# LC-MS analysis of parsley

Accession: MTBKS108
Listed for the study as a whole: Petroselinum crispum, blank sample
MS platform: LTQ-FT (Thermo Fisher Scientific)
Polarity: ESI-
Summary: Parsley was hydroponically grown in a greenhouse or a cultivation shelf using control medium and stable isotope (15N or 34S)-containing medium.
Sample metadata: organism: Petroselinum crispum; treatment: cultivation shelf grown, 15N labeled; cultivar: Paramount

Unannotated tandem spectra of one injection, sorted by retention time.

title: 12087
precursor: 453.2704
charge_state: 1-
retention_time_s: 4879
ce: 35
ms2:
- [407.4182, 100]
- [435.2598, 8]

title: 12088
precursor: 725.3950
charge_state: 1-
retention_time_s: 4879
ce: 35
ms2:
- [299.2219, 9]
- [397.2985, 8]
- [520.3629, 8]
- [531.4107, 8]
- [532.3752, 23]
- [679.3283, 15]
- [680.2365, 100]
- [681.9857, 12]
- [707.5446, 9]
- [708.4835, 7]

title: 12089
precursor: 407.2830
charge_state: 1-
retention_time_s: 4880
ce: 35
ms2:
- [329.3158, 2]
- [343.3700, 9]
- [361.2378, 4]
- [389.3318, 100]

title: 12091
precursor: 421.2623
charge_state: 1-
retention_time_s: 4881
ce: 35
ms2:
- [239.1136, 6]
- [325.2639, 25]
- [337.0691, 11]
- [339.4202, 41]
- [357.4107, 100]
- [375.3096, 22]
- [377.0555, 23]
- [385.2324, 7]
- [391.3423, 7]
- [403.3131, 37]

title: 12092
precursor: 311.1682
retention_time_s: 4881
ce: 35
ms2:
- [169.9482, 6]
- [171.0981, 12]
- [182.9908, 100]
- [184.0226, 91]
- [185.0777, 7]
- [197.0528, 8]
- [247.2441, 14]
- [267.2944, 22]
- [275.2532, 9]
- [293.2379, 88]

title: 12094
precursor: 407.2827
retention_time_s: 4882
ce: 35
ms2:
- [343.3312, 7]
- [361.2081, 3]
- [389.3623, 100]

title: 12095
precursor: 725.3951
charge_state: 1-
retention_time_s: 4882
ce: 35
ms2:
- [397.1157, 17]
- [472.4300, 8]
- [531.3581, 8]
- [532.3680, 22]
- [586.3467, 10]
- [671.7745, 8]
- [679.7344, 62]
- [680.4208, 100]
- [699.6562, 11]
- [708.0071, 13]

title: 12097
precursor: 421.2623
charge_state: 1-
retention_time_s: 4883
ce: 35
ms2:
- [239.0648, 7]
- [321.4012, 6]
- [325.2700, 45]
- [339.4081, 30]
- [341.4202, 11]
- [357.4136, 100]
- [359.2662, 7]
- [375.1036, 35]
- [403.3492, 51]
- [404.4884, 8]

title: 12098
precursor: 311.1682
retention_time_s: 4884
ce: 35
ms2:
- [171.0886, 12]
- [182.9736, 90]
- [184.0618, 100]
- [185.0835, 11]
- [197.0619, 7]
- [247.3078, 11]
- [249.2636, 20]
- [267.2072, 21]
- [275.2269, 8]
- [293.2575, 83]

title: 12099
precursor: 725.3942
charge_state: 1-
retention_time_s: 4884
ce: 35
ms2:
- [327.3983, 4]
- [443.2456, 7]
- [500.1975, 4]
- [532.2997, 9]
- [587.2923, 6]
- [635.1385, 4]
- [679.4821, 10]
- [680.2549, 100]
- [682.5967, 5]
- [704.5382, 12]

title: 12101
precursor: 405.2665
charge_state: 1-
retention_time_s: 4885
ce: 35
ms2:
- [323.2777, 3]
- [341.2743, 39]
- [343.2767, 2]
- [359.3150, 88]
- [361.0913, 7]
- [371.3161, 2]
- [387.4007, 100]
- [389.4633, 7]

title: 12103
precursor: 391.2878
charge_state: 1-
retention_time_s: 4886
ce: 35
ms2:
- [275.2094, 10]
- [299.3224, 3]
- [306.9707, 3]
- [345.2393, 100]
- [347.2415, 8]
- [355.2206, 3]
- [372.8032, 4]
- [373.4320, 34]
- [374.4021, 2]
- [375.4628, 4]

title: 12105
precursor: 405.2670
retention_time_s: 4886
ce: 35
ms2:
- [321.2792, 2]
- [341.3146, 40]
- [359.2765, 81]
- [387.4131, 100]
- [388.9290, 8]

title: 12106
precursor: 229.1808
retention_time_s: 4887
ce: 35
ms2:
- [157.0920, 9]
- [167.1777, 13]
- [169.1410, 12]
- [171.1136, 27]
- [183.1924, 50]
- [184.9932, 29]
- [201.1219, 8]
- [209.0581, 20]
- [211.0623, 100]
- [213.1580, 10]

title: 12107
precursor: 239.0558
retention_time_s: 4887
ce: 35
ms2:
- [117.0068, 17]
- [135.0632, 19]
- [149.0329, 100]
- [166.8849, 19]
- [192.8799, 66]
- [195.2117, 84]
- [210.9995, 100]
- [221.1741, 63]
- [223.1682, 19]
- [224.0851, 23]

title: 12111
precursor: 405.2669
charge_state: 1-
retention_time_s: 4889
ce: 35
ms2:
- [315.3843, 3]
- [359.2944, 67]
- [387.3502, 100]
- [388.2547, 6]
- [389.4541, 8]
- [390.8904, 2]

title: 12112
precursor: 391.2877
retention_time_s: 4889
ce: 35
ms2:
- [275.2297, 12]
- [299.2727, 2]
- [327.3391, 15]
- [332.0909, 2]
- [345.2610, 100]
- [347.1208, 3]
- [373.3794, 42]
- [374.4190, 3]
- [375.3648, 3]

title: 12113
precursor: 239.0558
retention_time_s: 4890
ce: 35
ms2:
- [117.1020, 13]
- [135.0031, 13]
- [148.9868, 100]
- [193.0235, 55]
- [195.0560, 51]
- [207.1158, 7]
- [211.0404, 85]
- [221.2238, 75]
- [222.9982, 26]
- [224.1686, 15]

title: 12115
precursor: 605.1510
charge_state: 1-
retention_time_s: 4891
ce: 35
ms2:
- [269.0713, 100]
- [311.1501, 2]
- [443.2354, 4]
- [455.3304, 4]
- [473.2161, 31]
- [527.2433, 3]
- [545.2171, 41]
- [563.3188, 86]
- [587.4150, 3]

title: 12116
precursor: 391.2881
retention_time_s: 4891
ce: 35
ms2:
- [275.1766, 5]
- [327.3904, 15]
- [345.2555, 100]
- [347.2334, 3]
- [371.3348, 4]
- [373.3058, 42]
- [375.7206, 2]

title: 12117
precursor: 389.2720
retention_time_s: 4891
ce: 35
ms2:
- [171.1949, 3]
- [173.0612, 2]
- [191.1543, 3]
- [205.1687, 6]
- [343.2371, 5]
- [371.3147, 100]
- [372.2766, 13]
- [373.4034, 13]

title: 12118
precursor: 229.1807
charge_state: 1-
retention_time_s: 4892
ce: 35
ms2:
- [157.0521, 25]
- [166.9795, 7]
- [169.1310, 6]
- [171.0669, 54]
- [195.0908, 4]
- [197.2311, 5]
- [201.1127, 13]
- [209.0711, 14]
- [211.1217, 100]
- [213.0929, 13]

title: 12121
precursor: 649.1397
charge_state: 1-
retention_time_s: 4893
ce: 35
ms2:
- [480.0324, 2]
- [565.0558, 2]
- [603.0918, 4]
- [605.3250, 100]
- [607.1047, 3]
- [608.7988, 3]
- [612.8340, 2]
- [630.4156, 5]
- [631.1175, 3]

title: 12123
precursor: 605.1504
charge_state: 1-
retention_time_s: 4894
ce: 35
ms2:
- [269.0258, 100]
- [311.1218, 3]
- [443.3091, 3]
- [455.3428, 5]
- [473.2679, 40]
- [545.2396, 48]
- [563.1998, 82]
- [587.3549, 5]

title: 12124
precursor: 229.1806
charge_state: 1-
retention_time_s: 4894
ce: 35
ms2:
- [92.8936, 4]
- [157.0655, 13]
- [167.0630, 10]
- [171.1351, 56]
- [183.2144, 36]
- [184.9545, 19]
- [201.0547, 4]
- [209.1701, 23]
- [211.1296, 100]
- [213.0515, 23]

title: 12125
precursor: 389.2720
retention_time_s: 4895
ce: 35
ms2:
- [171.1390, 5]
- [173.0196, 3]
- [187.1009, 2]
- [205.1091, 7]
- [343.3107, 3]
- [345.1289, 2]
- [371.3392, 100]
- [372.3284, 17]
- [373.3874, 18]

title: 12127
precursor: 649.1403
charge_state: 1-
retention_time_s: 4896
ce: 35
ms2:
- [464.6577, 5]
- [551.2373, 2]
- [564.8044, 5]
- [594.0791, 3]
- [603.3740, 4]
- [605.3521, 100]
- [617.0676, 3]
- [630.2692, 4]
- [631.1409, 9]

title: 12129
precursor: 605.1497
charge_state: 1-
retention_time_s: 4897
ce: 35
ms2:
- [269.1354, 100]
- [283.1536, 2]
- [311.1721, 5]
- [443.2893, 5]
- [455.3190, 3]
- [473.2883, 32]
- [545.2886, 42]
- [562.6723, 7]
- [563.4002, 75]

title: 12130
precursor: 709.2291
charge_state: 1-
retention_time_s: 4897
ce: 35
ms2:
- [471.3770, 100]
- [515.1347, 69]
- [543.2877, 5]
- [625.1686, 3]
- [662.4020, 4]
- [663.3951, 2]
- [665.4655, 3]
- [676.8298, 4]
- [691.3809, 14]
- [693.9758, 3]

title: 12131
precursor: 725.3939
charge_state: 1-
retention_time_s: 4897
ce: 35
ms2:
- [486.7552, 8]
- [519.4736, 12]
- [531.2768, 58]
- [601.4898, 11]
- [608.0770, 9]
- [625.7231, 10]
- [639.3259, 16]
- [660.7895, 10]
- [679.3803, 100]
- [707.4760, 38]

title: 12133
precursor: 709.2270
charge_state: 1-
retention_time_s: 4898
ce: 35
ms2:
- [279.3330, 11]
- [456.4723, 2]
- [471.3692, 100]
- [515.0840, 73]
- [663.2726, 5]
- [665.3870, 2]
- [676.4527, 2]
- [681.4814, 2]
- [691.3132, 6]

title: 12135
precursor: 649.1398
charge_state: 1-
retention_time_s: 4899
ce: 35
ms2:
- [371.4098, 2]
- [543.8388, 2]
- [556.9524, 2]
- [565.4285, 2]
- [573.7098, 4]
- [588.0687, 2]
- [603.1508, 7]
- [605.1961, 100]
- [631.3177, 8]

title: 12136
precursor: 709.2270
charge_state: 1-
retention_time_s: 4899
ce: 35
ms2:
- [279.2995, 21]
- [280.2003, 6]
- [471.2350, 75]
- [472.3552, 94]
- [477.4512, 5]
- [514.3682, 6]
- [515.1461, 100]
- [516.1570, 60]
- [691.6323, 11]
- [692.4299, 11]

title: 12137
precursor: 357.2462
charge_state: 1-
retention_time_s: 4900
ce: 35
ms2:
- [229.2054, 5]
- [241.2054, 3]
- [243.2176, 3]
- [257.3157, 4]
- [269.3203, 3]
- [271.1493, 4]
- [285.1611, 7]
- [299.3197, 4]
- [313.1544, 4]
- [339.2811, 100]

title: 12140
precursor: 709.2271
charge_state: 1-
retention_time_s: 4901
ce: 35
ms2:
- [279.1737, 25]
- [447.3523, 3]
- [457.1844, 3]
- [471.3060, 74]
- [472.3417, 100]
- [515.1264, 53]
- [516.1926, 84]
- [687.8895, 3]
- [691.5099, 11]
- [692.8597, 3]

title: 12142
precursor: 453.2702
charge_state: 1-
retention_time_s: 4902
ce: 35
ms2:
- [406.8230, 4]
- [407.4412, 100]
- [435.1043, 6]

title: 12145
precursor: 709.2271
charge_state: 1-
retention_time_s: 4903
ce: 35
ms2:
- [279.2418, 16]
- [280.3108, 3]
- [456.1660, 4]
- [471.3651, 100]
- [472.3590, 86]
- [515.0735, 78]
- [516.1639, 61]
- [665.7464, 4]
- [677.6542, 5]
- [691.3889, 4]

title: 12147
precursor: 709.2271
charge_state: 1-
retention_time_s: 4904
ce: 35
ms2:
- [367.1976, 22]
- [409.4196, 8]
- [471.2345, 55]
- [472.2636, 100]
- [473.3810, 85]
- [515.1047, 45]
- [516.1205, 79]
- [517.1570, 94]
- [646.5573, 9]
- [667.4917, 15]

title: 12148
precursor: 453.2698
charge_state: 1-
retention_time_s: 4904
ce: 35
ms2:
- [407.3231, 100]
- [435.0234, 8]

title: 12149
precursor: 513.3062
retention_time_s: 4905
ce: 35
ms2:
- [277.3341, 100]
- [311.3173, 13]
- [349.2081, 38]
- [367.2809, 11]
- [438.3599, 11]
- [467.2318, 13]
- [468.8455, 13]
- [485.5214, 15]
- [495.4291, 39]
- [498.6563, 9]

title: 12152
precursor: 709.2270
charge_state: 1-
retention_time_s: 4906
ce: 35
ms2:
- [279.2280, 7]
- [456.4027, 7]
- [471.3730, 41]
- [472.3502, 100]
- [473.4002, 50]
- [515.1414, 35]
- [516.0836, 74]
- [517.1415, 44]
- [667.2081, 4]
- [692.6499, 4]

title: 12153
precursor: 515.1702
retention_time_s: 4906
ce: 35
ms2:
- [193.0756, 29]
- [213.2383, 5]
- [277.2903, 5]
- [335.3303, 9]
- [371.4507, 6]
- [469.2265, 6]
- [470.8134, 29]
- [471.4465, 100]
- [483.3401, 5]
- [487.3860, 5]

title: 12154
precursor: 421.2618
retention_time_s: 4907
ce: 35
ms2:
- [185.1711, 6]
- [291.1347, 6]
- [325.4046, 42]
- [339.2055, 38]
- [349.9114, 5]
- [357.2454, 100]
- [375.0870, 35]
- [385.1776, 5]
- [393.1253, 6]
- [403.3073, 38]

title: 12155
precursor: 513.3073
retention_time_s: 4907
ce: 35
ms2:
- [162.9582, 8]
- [253.1764, 17]
- [277.2878, 100]
- [311.3123, 14]
- [349.1071, 23]
- [393.3800, 6]
- [467.4219, 7]
- [469.4515, 15]
- [481.1421, 8]
- [495.5046, 16]

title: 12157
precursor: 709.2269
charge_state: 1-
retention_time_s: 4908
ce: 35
ms2:
- [280.3282, 5]
- [471.2422, 39]
- [472.2899, 100]
- [473.3521, 59]
- [515.2330, 33]
- [516.1382, 75]
- [517.2299, 44]
- [576.4440, 4]
- [664.6821, 5]
- [667.3075, 6]

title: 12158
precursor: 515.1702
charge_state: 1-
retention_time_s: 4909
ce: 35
ms2:
- [193.0937, 39]
- [348.2952, 8]
- [429.1512, 7]
- [429.8630, 6]
- [453.2406, 9]
- [456.4066, 19]
- [468.6770, 7]
- [471.2490, 100]
- [483.0304, 8]
- [497.4454, 9]

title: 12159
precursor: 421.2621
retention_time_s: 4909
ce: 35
ms2:
- [325.3138, 31]
- [329.3195, 13]
- [337.2018, 9]
- [339.2388, 22]
- [357.2754, 100]
- [373.3546, 7]
- [374.9862, 36]
- [377.0905, 7]
- [378.2566, 8]
- [403.3158, 50]

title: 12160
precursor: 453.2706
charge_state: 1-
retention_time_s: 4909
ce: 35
ms2:
- [407.4148, 100]
- [435.1457, 4]

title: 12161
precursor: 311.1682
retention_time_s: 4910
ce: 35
ms2:
- [182.9656, 92]
- [184.0377, 100]
- [184.9767, 6]
- [195.1167, 7]
- [201.1642, 7]
- [247.2444, 9]
- [249.3130, 12]
- [267.2254, 19]
- [283.1228, 7]
- [293.1613, 88]

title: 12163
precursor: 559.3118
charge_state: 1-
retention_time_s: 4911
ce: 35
ms2:
- [253.2428, 11]
- [513.1379, 100]
- [513.8188, 2]
- [541.1404, 2]

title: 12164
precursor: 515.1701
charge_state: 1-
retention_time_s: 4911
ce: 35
ms2:
- [149.0470, 6]
- [192.9137, 22]
- [333.2854, 7]
- [335.2372, 4]
- [439.2446, 6]
- [456.3310, 7]
- [469.2923, 16]
- [471.3164, 100]
- [483.3037, 4]
- [496.7618, 7]

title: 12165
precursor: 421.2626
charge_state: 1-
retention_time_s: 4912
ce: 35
ms2:
- [223.9804, 5]
- [325.2847, 35]
- [329.3633, 8]
- [339.3571, 38]
- [357.4045, 100]
- [368.4108, 4]
- [375.1120, 29]
- [376.9732, 6]
- [384.7596, 5]
- [403.2827, 17]

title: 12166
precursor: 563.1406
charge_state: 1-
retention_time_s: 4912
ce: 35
ms2:
- [269.0723, 100]
- [311.2167, 4]
- [413.2966, 3]
- [431.2785, 25]
- [443.2120, 4]

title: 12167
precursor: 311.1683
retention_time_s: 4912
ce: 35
ms2:
- [169.8775, 5]
- [181.0665, 3]
- [182.9850, 100]
- [183.9892, 94]
- [185.0174, 9]
- [195.1806, 14]
- [251.0998, 3]
- [264.9650, 6]
- [267.2692, 20]
- [293.2170, 99]

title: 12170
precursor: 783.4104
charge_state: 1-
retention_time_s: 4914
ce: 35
ms2:
- [237.1624, 30]
- [463.4660, 25]
- [607.4062, 19]
- [677.7772, 23]
- [736.5215, 22]
- [739.4930, 51]
- [746.7482, 28]
- [749.5166, 100]
- [763.2281, 18]
- [765.5148, 31]

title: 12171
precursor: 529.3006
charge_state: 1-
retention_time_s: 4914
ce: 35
ms2:
- [249.1308, 29]
- [365.1152, 41]
- [443.0994, 24]
- [445.1414, 34]
- [469.3032, 29]
- [485.2988, 61]
- [493.2037, 23]
- [502.0540, 38]
- [511.1062, 100]
- [512.1015, 38]

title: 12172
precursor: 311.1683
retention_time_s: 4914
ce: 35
ms2:
- [169.9238, 5]
- [182.9634, 72]
- [184.0220, 100]
- [185.0299, 11]
- [195.0831, 13]
- [211.0117, 5]
- [247.2888, 12]
- [267.1776, 14]
- [292.6789, 16]
- [293.3468, 85]

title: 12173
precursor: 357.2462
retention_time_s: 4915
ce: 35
ms2:
- [201.1566, 3]
- [229.1820, 3]
- [243.2369, 4]
- [257.1466, 4]
- [285.1535, 6]
- [299.2706, 3]
- [313.0318, 6]
- [323.3198, 14]
- [339.2562, 100]
- [341.3197, 10]

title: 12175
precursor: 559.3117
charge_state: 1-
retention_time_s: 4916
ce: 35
ms2:
- [253.1235, 10]
- [277.2875, 77]
- [513.1184, 100]
- [515.4621, 5]
- [523.3989, 4]
- [541.2977, 7]

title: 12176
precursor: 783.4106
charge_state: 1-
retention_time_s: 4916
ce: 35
ms2:
- [235.1108, 10]
- [237.2093, 54]
- [253.0828, 6]
- [517.2319, 13]
- [695.1246, 11]
- [703.7847, 9]
- [737.5305, 8]
- [739.6288, 39]
- [749.5380, 100]
- [765.5308, 17]

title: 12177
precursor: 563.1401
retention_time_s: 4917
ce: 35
ms2:
- [269.0785, 100]
- [311.1237, 4]
- [431.1437, 22]
- [443.3226, 5]

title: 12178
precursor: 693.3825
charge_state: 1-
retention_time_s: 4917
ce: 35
ms2:
- [439.3740, 16]
- [443.2091, 50]
- [457.3893, 24]
- [461.2085, 80]
- [573.5689, 21]
- [646.9083, 37]
- [649.6594, 25]
- [674.9830, 24]
- [675.6381, 100]
- [691.8248, 17]

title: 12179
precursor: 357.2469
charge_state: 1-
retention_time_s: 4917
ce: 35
ms2:
- [215.1473, 3]
- [229.1364, 4]
- [243.0347, 3]
- [271.2483, 5]
- [285.2498, 4]
- [299.2829, 4]
- [313.2091, 3]
- [323.3558, 19]
- [339.3456, 100]
- [341.3508, 13]

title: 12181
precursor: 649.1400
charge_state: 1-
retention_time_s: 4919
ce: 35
ms2:
- [318.0637, 5]
- [365.1785, 5]
- [500.3971, 5]
- [564.3901, 4]
- [573.3077, 5]
- [576.8653, 5]
- [603.0718, 5]
- [605.3344, 100]
- [631.1276, 5]
- [647.3986, 3]

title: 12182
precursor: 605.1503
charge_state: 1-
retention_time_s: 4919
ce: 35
ms2:
- [269.0886, 100]
- [270.0557, 3]
- [311.2499, 5]
- [443.2648, 8]
- [473.1867, 30]
- [544.6871, 3]
- [545.3150, 43]
- [559.1393, 5]
- [563.3173, 88]
- [587.1895, 2]

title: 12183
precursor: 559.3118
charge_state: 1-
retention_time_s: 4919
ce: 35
ms2:
- [248.0983, 4]
- [254.1179, 8]
- [277.2117, 16]
- [278.1187, 20]
- [414.2142, 6]
- [513.2175, 6]
- [514.2512, 100]
- [516.2576, 11]
- [528.6415, 6]
- [541.3825, 8]

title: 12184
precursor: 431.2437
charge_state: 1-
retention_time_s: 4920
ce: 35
ms2:
- [145.0211, 100]
- [268.9174, 15]
- [285.2819, 14]
- [385.1642, 5]
- [413.1650, 8]

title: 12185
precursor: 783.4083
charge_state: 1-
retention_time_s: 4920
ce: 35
ms2:
- [237.2664, 56]
- [249.1638, 78]
- [499.3002, 17]
- [551.3510, 13]
- [733.7814, 19]
- [739.4650, 61]
- [745.9333, 14]
- [748.8945, 33]
- [749.5397, 100]
- [764.8799, 25]

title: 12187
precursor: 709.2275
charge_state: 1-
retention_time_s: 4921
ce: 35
ms2:
- [279.2149, 12]
- [471.2967, 100]
- [501.1713, 4]
- [515.1454, 83]
- [685.4335, 3]

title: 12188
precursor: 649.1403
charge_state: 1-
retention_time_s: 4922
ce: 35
ms2:
- [282.2061, 5]
- [293.2518, 3]
- [466.3183, 4]
- [533.2233, 3]
- [605.2892, 100]
- [612.2963, 3]
- [613.3504, 5]
- [626.4894, 5]
- [631.2407, 15]
- [633.2623, 3]

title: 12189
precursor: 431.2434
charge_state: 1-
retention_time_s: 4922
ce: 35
ms2:
- [144.9376, 100]
- [162.9520, 4]
- [269.0805, 6]
- [285.2774, 9]
- [385.1555, 7]
- [412.8350, 2]

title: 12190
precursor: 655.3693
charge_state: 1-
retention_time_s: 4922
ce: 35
ms2:
- [187.1416, 4]
- [249.2634, 7]
- [405.2947, 24]
- [423.2590, 100]
- [493.5611, 2]
- [609.2055, 2]
- [611.3423, 3]
- [637.5164, 5]

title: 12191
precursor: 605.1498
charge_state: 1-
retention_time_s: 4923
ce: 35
ms2:
- [269.1304, 100]
- [311.0462, 6]
- [443.1849, 2]
- [473.2683, 26]
- [545.2205, 53]
- [563.2471, 82]
- [564.1738, 3]
- [586.5157, 4]

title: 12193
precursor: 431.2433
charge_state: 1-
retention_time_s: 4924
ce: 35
ms2:
- [144.9410, 100]
- [162.9975, 5]
- [269.1600, 3]
- [285.2592, 9]
- [413.2888, 4]

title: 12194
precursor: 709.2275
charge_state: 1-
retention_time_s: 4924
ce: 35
ms2:
- [279.3091, 18]
- [471.3023, 100]
- [515.1153, 80]
- [539.3400, 2]
- [661.9627, 2]
- [663.0677, 3]
- [665.2114, 3]
- [691.4516, 3]

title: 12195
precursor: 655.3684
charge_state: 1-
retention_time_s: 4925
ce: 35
ms2:
- [187.1115, 5]
- [249.2895, 7]
- [253.0867, 2]
- [405.3224, 24]
- [423.3279, 100]
- [493.4166, 3]
- [553.1367, 3]
- [637.2628, 3]

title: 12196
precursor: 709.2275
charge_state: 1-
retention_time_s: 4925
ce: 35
ms2:
- [279.3008, 75]
- [447.3875, 11]
- [471.3317, 57]
- [472.2870, 100]
- [477.2119, 10]
- [515.0975, 50]
- [516.1684, 52]
- [625.6880, 9]
- [664.1975, 7]
- [691.2943, 15]

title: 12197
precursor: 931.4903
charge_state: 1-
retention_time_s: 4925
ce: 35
ms2:
- [473.0577, 38]
- [716.1100, 81]
- [739.2747, 51]
- [807.1750, 41]
- [845.1599, 81]
- [847.1900, 54]
- [886.1503, 81]
- [894.4894, 52]
- [912.5251, 100]
- [913.7916, 57]

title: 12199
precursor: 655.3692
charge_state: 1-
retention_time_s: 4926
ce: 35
ms2:
- [187.1206, 6]
- [249.2959, 6]
- [253.0710, 3]
- [261.1743, 3]
- [405.2715, 18]
- [423.3487, 100]
- [571.0095, 2]
- [609.3323, 5]
- [637.3343, 2]

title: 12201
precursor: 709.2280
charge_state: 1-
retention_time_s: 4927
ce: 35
ms2:
- [252.9620, 4]
- [279.3309, 28]
- [305.3020, 3]
- [447.2859, 3]
- [471.3627, 100]
- [515.2940, 56]
- [662.5767, 5]
- [665.4819, 5]
- [677.5258, 3]
- [691.0596, 9]

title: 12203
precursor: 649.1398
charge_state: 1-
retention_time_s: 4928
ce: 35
ms2:
- [354.0997, 4]
- [359.2119, 4]
- [394.3876, 5]
- [447.1934, 4]
- [602.3491, 4]
- [603.4746, 3]
- [605.3076, 100]
- [611.0649, 3]
- [613.1458, 6]
- [631.5025, 6]

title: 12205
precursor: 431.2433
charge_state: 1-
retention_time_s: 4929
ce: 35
ms2:
- [144.9502, 100]
- [146.0645, 13]
- [162.9965, 4]
- [285.2908, 6]
- [286.2890, 2]

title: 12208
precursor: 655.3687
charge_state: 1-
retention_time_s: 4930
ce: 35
ms2:
- [186.9821, 9]
- [250.2110, 3]
- [261.0689, 4]
- [405.2852, 29]
- [406.3804, 10]
- [423.2950, 100]
- [424.2013, 48]
- [610.4390, 5]
- [638.6918, 3]

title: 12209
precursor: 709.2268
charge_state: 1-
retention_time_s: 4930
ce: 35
ms2:
- [279.3139, 100]
- [367.2419, 12]
- [471.3080, 21]
- [472.3643, 70]
- [515.4489, 39]
- [516.1278, 56]
- [564.0474, 13]
- [664.1208, 13]
- [691.3996, 34]
- [692.5911, 10]

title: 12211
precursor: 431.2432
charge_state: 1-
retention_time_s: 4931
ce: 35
ms2:
- [144.9697, 100]
- [146.0527, 11]
- [163.0416, 4]
- [285.2620, 6]

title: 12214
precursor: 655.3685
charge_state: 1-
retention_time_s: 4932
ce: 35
ms2:
- [187.0301, 8]
- [188.0128, 6]
- [249.2912, 4]
- [250.1447, 9]
- [253.0491, 7]
- [405.2203, 32]
- [406.3129, 21]
- [423.3050, 100]
- [424.3165, 78]
- [572.2206, 8]

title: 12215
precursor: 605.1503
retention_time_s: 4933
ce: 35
ms2:
- [269.1025, 100]
- [311.0789, 4]
- [443.2819, 4]
- [455.1688, 4]
- [473.3022, 36]
- [537.1533, 3]
- [545.3243, 43]
- [563.1873, 60]
- [586.3072, 3]
- [587.2884, 4]

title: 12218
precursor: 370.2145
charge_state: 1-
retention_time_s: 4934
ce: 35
ms2:
- [202.0853, 30]
- [202.9771, 15]
- [220.1824, 24]
- [227.2064, 25]
- [228.1541, 100]
- [229.1497, 15]
- [285.1899, 18]
- [342.2311, 38]
- [352.3681, 89]
- [355.2851, 28]

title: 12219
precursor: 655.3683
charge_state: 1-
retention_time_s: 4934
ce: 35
ms2:
- [187.1036, 9]
- [249.2697, 14]
- [405.3005, 36]
- [406.1881, 13]
- [423.2408, 100]
- [424.2355, 86]
- [572.3024, 14]
- [612.1522, 5]
- [637.8180, 7]
- [638.5207, 7]

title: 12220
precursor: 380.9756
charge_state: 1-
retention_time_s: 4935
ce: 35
ms2:
- [118.9289, 67]
- [168.9233, 52]
- [231.1566, 40]
- [249.2483, 32]
- [295.3282, 17]
- [320.8880, 46]
- [336.3479, 17]
- [337.3422, 20]
- [362.2888, 100]
- [363.2120, 31]

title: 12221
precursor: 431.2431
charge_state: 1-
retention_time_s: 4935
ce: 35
ms2:
- [144.9429, 100]
- [145.9698, 57]
- [147.0139, 5]
- [162.9760, 4]
- [163.9668, 2]
- [285.1760, 5]
- [286.2641, 5]
- [414.3108, 3]

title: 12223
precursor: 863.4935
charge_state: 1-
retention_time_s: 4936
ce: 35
ms2:
- [470.5634, 28]
- [549.2906, 22]
- [749.8007, 29]
- [779.0293, 31]
- [790.3068, 28]
- [816.3559, 54]
- [817.1982, 47]
- [819.1007, 21]
- [845.5771, 100]
- [846.2669, 36]

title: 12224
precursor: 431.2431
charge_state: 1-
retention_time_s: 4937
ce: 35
ms2:
- [144.9357, 100]
- [145.9669, 56]
- [147.0577, 4]
- [163.1547, 4]
- [285.2859, 3]
- [286.2613, 6]
- [414.3190, 2]

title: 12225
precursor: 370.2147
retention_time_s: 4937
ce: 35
ms2:
- [202.2155, 22]
- [203.0759, 18]
- [205.2377, 20]
- [220.1241, 25]
- [227.1778, 16]
- [228.1701, 77]
- [229.1829, 14]
- [342.3141, 30]
- [352.2572, 100]
- [355.2901, 17]

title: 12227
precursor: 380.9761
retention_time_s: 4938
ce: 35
ms2:
- [119.0459, 49]
- [168.8173, 78]
- [231.0665, 64]
- [243.1186, 17]
- [309.3443, 17]
- [321.2725, 100]
- [336.8683, 38]
- [343.3599, 18]
- [361.1291, 27]
- [362.4022, 35]

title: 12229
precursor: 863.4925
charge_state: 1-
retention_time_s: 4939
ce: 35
ms2:
- [481.2139, 19]
- [519.2103, 22]
- [671.0858, 17]
- [761.9252, 16]
- [781.5621, 39]
- [816.3117, 29]
- [817.4594, 100]
- [827.3909, 18]
- [844.4236, 29]
- [845.5357, 57]

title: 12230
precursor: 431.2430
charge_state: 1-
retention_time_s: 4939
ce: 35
ms2:
- [144.9806, 100]
- [145.9734, 56]
- [147.0448, 7]
- [163.0263, 5]
- [285.2320, 4]
- [286.1655, 6]
- [414.3028, 2]

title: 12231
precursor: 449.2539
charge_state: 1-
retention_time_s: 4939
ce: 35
ms2:
- [431.3139, 100]

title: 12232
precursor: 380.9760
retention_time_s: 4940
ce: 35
ms2:
- [118.8518, 97]
- [169.0220, 84]
- [230.9718, 100]
- [265.1754, 37]
- [278.2048, 33]
- [319.3004, 33]
- [335.0798, 39]
- [336.3655, 41]
- [337.3405, 59]
- [362.8982, 49]

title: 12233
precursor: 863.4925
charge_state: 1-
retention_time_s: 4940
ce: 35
ms2:
- [413.3558, 56]
- [803.5740, 44]
- [804.4573, 36]
- [817.5155, 45]
- [818.6197, 98]
- [819.9713, 71]
- [826.4634, 62]
- [828.4554, 89]
- [846.5812, 100]
- [854.6280, 62]
